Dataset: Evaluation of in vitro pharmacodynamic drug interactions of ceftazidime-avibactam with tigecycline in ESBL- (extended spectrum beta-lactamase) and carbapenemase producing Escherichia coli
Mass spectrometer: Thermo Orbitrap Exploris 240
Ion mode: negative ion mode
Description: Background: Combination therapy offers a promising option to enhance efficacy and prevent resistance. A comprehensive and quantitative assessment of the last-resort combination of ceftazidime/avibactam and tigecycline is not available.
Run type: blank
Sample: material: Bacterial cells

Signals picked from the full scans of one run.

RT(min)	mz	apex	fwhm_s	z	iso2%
1.34	132.0568	1.2e6	4	-	-
1.34	121.0521	1.1e6	4	-	-
1.34	120.0568	1.1e6	4	1	-
1.34	130.0412	9.4e5	4	-	-
1.34	163.0627	8.9e5	13	1	-
1.34	124.0517	8.7e5	4	-	-
1.34	118.0412	8.4e5	4	-	-
1.34	66.0098	7.7e5	2	-	-
1.34	68.0142	7.1e5	4	-	-
1.34	171.1392	6.6e5	24	-	-
1.34	82.0411	6.1e5	4	-	-
1.34	122.0361	4.9e5	4	-	-
1.34	134.0361	4.4e5	4	-	-
1.34	97.0408	4.2e5	4	-	-
1.34	116.0255	4.1e5	4	-	-
1.34	148.0518	4.1e5	4	-	-
1.34	90.0098	4.0e5	3	-	-
1.34	104.0255	3.9e5	4	-	-
1.34	352.2135	3.9e5	24	1	-
1.34	82.0299	3.8e5	4	-	-
1.34	161.0834	3.8e5	13	-	-
1.34	99.0201	3.6e5	2	-	-
1.34	105.0459	3.6e5	11	-	-
1.34	136.0517	3.5e5	4	-	-
1.34	96.0568	3.2e5	5	-	-
1.34	144.0569	3.1e5	4	-	-
1.34	138.0674	2.9e5	4	-	-
1.34	158.0473	2.8e5	6	-	-
1.34	166.0545	2.6e5	23	-	-
1.34	95.0251	2.5e5	4	-	-
1.34	134.0725	2.4e5	4	-	-
1.34	135.0677	2.3e5	4	-	-
1.34	146.0725	2.1e5	12	-	-
1.34	134.0599	2.1e5	7	-	-
1.34	106.0263	2.1e5	4	-	-
1.34	299.0081	2.1e5	18	-	-
1.34	108.0568	2.1e5	12	-	-
1.34	148.0630	1.9e5	7	-	-
1.34	81.0459	1.7e5	4	-	-
1.34	119.0364	1.6e5	12	-	-
1.34	143.0365	1.5e5	12	-	-
1.34	80.0255	1.5e5	12	-	-
1.34	89.0146	1.4e5	5	-	-
1.34	135.0314	1.3e5	4	-	-
1.34	335.9380	1.2e5	15	-	-
1.34	94.0411	1.2e5	12	-	-
1.34	146.0474	1.2e5	12	-	-
1.34	142.0412	1.1e5	12	-	-
1.34	98.0360	9.5e4	7	-	-
1.34	86.0248	8.0e4	16	-	-
1.34	180.0780	7.9e4	17	-	-
1.34	164.0831	7.8e4	15	-	-
1.34	119.0252	7.5e4	9	-	-
1.34	94.0047	7.4e4	4	-	-
1.34	106.0558	7.1e4	6	-	-
1.34	64.0193	6.9e4	4	-	-
1.34	115.0514	6.5e4	8	-	-
1.34	286.9120	5.8e4	7	-	-
1.34	435.8612	4.9e4	11	-	-
1.34	186.1582	4.7e4	9	-	-
1.34	572.8052	4.4e4	6	-	-
1.34	127.0513	3.9e4	7	-	-
1.35	397.2270	1.8e5	11	-	-
1.35	370.8693	1.6e5	12	-	-
1.35	441.2532	1.1e5	9	-	-
1.35	313.0786	8.1e4	13	-	-
1.35	536.8751	6.7e4	14	-	-
1.35	485.2794	5.8e4	6	-	-
1.35	315.9276	5.5e4	17	-	-
1.35	88.0041	5.2e4	7	-	-
1.35	341.0189	4.4e4	11	-	-
1.35	334.9930	4.1e4	8	-	-
1.35	414.8876	3.8e4	7	-	-
1.35	294.8959	3.3e4	8	-	-
1.36	280.9976	2.9e5	15	-	-
1.36	85.9997	2.4e5	12	-	-
1.36	312.8991	2.1e5	14	-	-
1.36	316.9282	2.0e5	14	-	-
1.36	379.2528	1.8e5	21	-	-
1.36	213.1862	1.4e5	23	-	-
1.36	300.9682	9.1e4	8	-	-
1.36	61.9874	8.4e4	21	-	-
1.36	119.0616	7.9e4	6	-	-
1.36	158.0555	7.8e4	6	-	-
1.36	61.9817	7.2e4	10	-	-
1.36	375.2580	6.0e4	12	-	-
1.36	659.4470	5.7e4	6	-	-
1.36	421.9759	5.6e4	12	-	-
1.36	457.3177	5.4e4	12	-	-
1.36	365.2679	4.9e4	12	-	-
1.36	157.0062	4.7e4	6	-	-
1.36	415.2130	4.6e4	7	-	-
1.37	147.0677	7.2e5	4	-	-
1.37	351.2214	3.7e5	21	-	-
1.37	311.9018	2.9e5	16	-	-
1.37	123.0565	2.8e5	4	-	-
1.37	336.9357	1.0e5	18	-	-
1.37	121.0295	8.3e4	7	-	-
1.37	672.4551	8.2e4	20	-	-
1.37	354.9386	7.6e4	21	-	-
1.37	242.2209	6.3e4	21	-	-
1.37	674.9706	6.2e4	9	-	-
1.37	494.8285	6.0e4	10	-	-
1.37	718.5297	5.9e4	4	-	-
1.37	160.0711	5.4e4	7	-	-
1.37	244.9612	5.4e4	11	-	-
1.37	377.2371	4.7e4	11	-	-
1.37	774.5367	4.7e4	8	-	-
1.37	257.2398	4.5e4	3	-	-
1.37	727.5095	4.1e4	4	-	-
1.38	116.9286	1.5e6	7	-	-
1.38	327.1804	2.3e5	9	-	-
1.38	204.0892	1.9e5	14	-	-
1.38	203.0941	1.2e5	10	-	-
1.38	263.1052	8.3e4	16	-	-
1.38	76.9701	6.9e4	17	-	-
1.38	189.0896	6.9e4	17	-	-
1.38	202.1099	5.4e4	8	-	-
1.38	390.8690	3.7e4	11	-	-
1.38	119.0729	3.6e4	33	-	-
1.39	88.0405	6.4e4	18	-	-
1.39	120.0167	5.6e4	13	-	-
1.39	201.0257	4.5e4	12	-	-
1.40	85.0295	2.9e5	22	-	-
1.40	225.1110	2.5e5	4	-	-
1.40	239.0958	1.6e5	3	-	-
1.40	349.1692	8.7e4	6	-	-
1.40	258.9652	6.1e4	21	-	-
1.41	145.0521	1.9e6	4	-	-
1.41	326.1879	9.3e5	9	1	5
1.41	99.0201	5.0e5	2	-	-
1.41	108.0204	3.2e5	3	-	-
1.41	123.0677	6.0e4	12	-	-
1.41	191.0575	4.4e4	6	-	-
1.41	85.0044	4.1e4	5	-	-
1.41	315.1968	3.8e4	4	-	-
1.42	130.0412	7.6e5	8	-	-
1.42	118.0412	7.3e5	8	-	-
1.42	156.0015	1.4e5	24	-	-
1.42	228.2051	1.1e5	22	-	-
1.42	227.1655	7.1e4	8	-	-
1.42	688.9853	5.5e4	11	-	-
1.42	363.2217	5.4e4	10	-	-
1.42	393.1722	5.0e4	7	-	-
1.42	383.3173	4.8e4	12	-	-
1.43	172.0631	1.0e6	3	-	-
1.43	213.0896	1.0e6	6	-	-
1.43	157.0521	9.2e5	14	-	-
1.43	119.0171	8.2e5	8	-	-
1.43	225.0896	7.9e5	3	1	-
1.43	159.0678	7.6e5	14	-	-
1.43	198.0787	7.2e5	11	-	-
1.43	252.1005	5.3e5	2	-	-
1.43	237.0896	4.5e5	3	-	-
1.43	184.0630	4.1e5	8	-	-
1.43	210.0787	3.9e5	6	-	-
1.43	211.0739	3.6e5	3	-	-
1.43	196.0630	3.3e5	3	-	-
1.43	183.0677	3.2e5	7	-	-
1.43	175.0627	2.9e5	14	-	-
1.43	174.0787	2.9e5	14	-	-
1.43	177.0783	2.9e5	14	-	-
1.43	169.0521	2.6e5	7	-	-
1.43	190.0736	2.4e5	9	-	-
1.43	305.1270	2.4e5	4	-	-
1.43	216.0892	2.4e5	16	-	-
1.43	264.1004	2.3e5	3	-	-
1.43	202.0736	2.2e5	14	-	-
1.43	187.0628	2.2e5	8	-	-
1.43	155.0365	2.1e5	4	-	-
1.43	199.0739	2.1e5	11	-	-
1.43	278.1160	2.1e5	3	-	-
1.43	223.0739	2.0e5	4	-	-
1.43	162.0675	2.0e5	14	-	-
1.43	182.0474	1.9e5	3	-	-
1.43	187.0739	1.9e5	6	-	-
1.43	173.0470	1.9e5	4	-	-
1.43	160.0630	1.9e5	13	-	-
1.43	214.0736	1.8e5	19	-	-
1.43	224.0943	1.7e5	6	-	-
1.43	188.0580	1.6e5	12	-	-
1.43	156.0569	1.6e5	11	-	-
1.43	238.0848	1.5e5	9	-	-
1.43	291.1114	1.5e5	5	-	-
1.43	160.0518	1.5e5	12	-	-
1.43	241.0846	1.4e5	15	-	-
1.43	191.0940	1.4e5	7	-	-
1.43	293.1272	1.4e5	4	-	-
1.43	228.0892	1.4e5	10	-	-
1.43	218.1049	1.3e5	6	-	-
1.43	276.1003	1.3e5	6	-	-
1.43	158.0725	1.3e5	14	-	-
1.43	250.0847	1.2e5	3	-	-
1.43	269.1158	1.1e5	12	-	-
1.43	200.0580	1.0e5	18	-	-
1.43	174.0674	9.7e4	16	-	-
1.43	319.1427	9.7e4	10	-	-
1.43	176.0943	9.6e4	16	-	-
1.43	226.0737	8.8e4	3	-	-
1.43	267.1001	8.5e4	4	-	-
